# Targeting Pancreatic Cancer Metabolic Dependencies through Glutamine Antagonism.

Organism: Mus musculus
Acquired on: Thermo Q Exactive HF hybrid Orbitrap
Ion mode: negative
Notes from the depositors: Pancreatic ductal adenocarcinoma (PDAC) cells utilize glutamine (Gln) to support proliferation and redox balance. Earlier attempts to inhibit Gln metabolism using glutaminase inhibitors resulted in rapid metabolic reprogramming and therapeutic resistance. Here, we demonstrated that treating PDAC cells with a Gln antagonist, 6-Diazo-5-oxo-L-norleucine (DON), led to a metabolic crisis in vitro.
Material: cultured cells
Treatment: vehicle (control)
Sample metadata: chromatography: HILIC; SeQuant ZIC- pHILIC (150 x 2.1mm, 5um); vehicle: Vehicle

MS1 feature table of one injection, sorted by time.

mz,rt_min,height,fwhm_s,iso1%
302.533,12.54,2.8e5,13,-
115.043,12.59,1.6e6,22,2
112.039,12.59,1.4e6,22,2
426.021,12.59,7.8e5,18,7
613.138,12.59,4.9e5,16,18
194.024,12.59,3.4e5,16,-
483.041,12.59,2.3e5,8,11
96.985,12.61,2.6e5,7,-
364.022,12.66,7.0e5,13,5
360.015,12.66,5.8e5,13,7
96.951,12.66,2.7e5,6,-
168.990,12.70,8.4e6,14,1
117.018,12.70,9.3e5,12,2
338.988,12.72,1.4e7,12,6
96.968,12.72,1.2e7,17,-
78.958,12.72,4.2e6,18,-
398.955,12.72,2.3e6,12,4
380.945,12.72,1.7e6,11,4
248.956,12.72,3.3e5,12,-
147.029,12.74,7.1e5,14,2
246.968,12.78,1.9e6,18,1
228.957,12.78,1.3e6,18,1
174.946,12.78,1.1e6,18,-
96.951,12.78,2.5e5,17,-
324.945,12.83,9.3e5,12,-
399.009,12.83,8.5e5,9,5
280.103,12.85,2.4e5,13,7
203.067,12.89,3.2e5,11,4
229.082,12.89,2.0e5,11,8
229.011,12.94,5.0e6,21,4
128.009,12.94,1.3e6,16,1
270.968,12.94,1.1e6,12,2
306.989,12.94,7.2e5,13,2
165.018,12.94,2.2e5,28,-
260.088,12.96,2.4e5,13,5
172.957,12.98,1.2e6,16,-
233.077,12.98,4.7e5,12,6
384.965,12.98,2.2e5,12,6
154.946,13.00,5.1e5,13,-
145.013,13.09,1.2e6,11,2
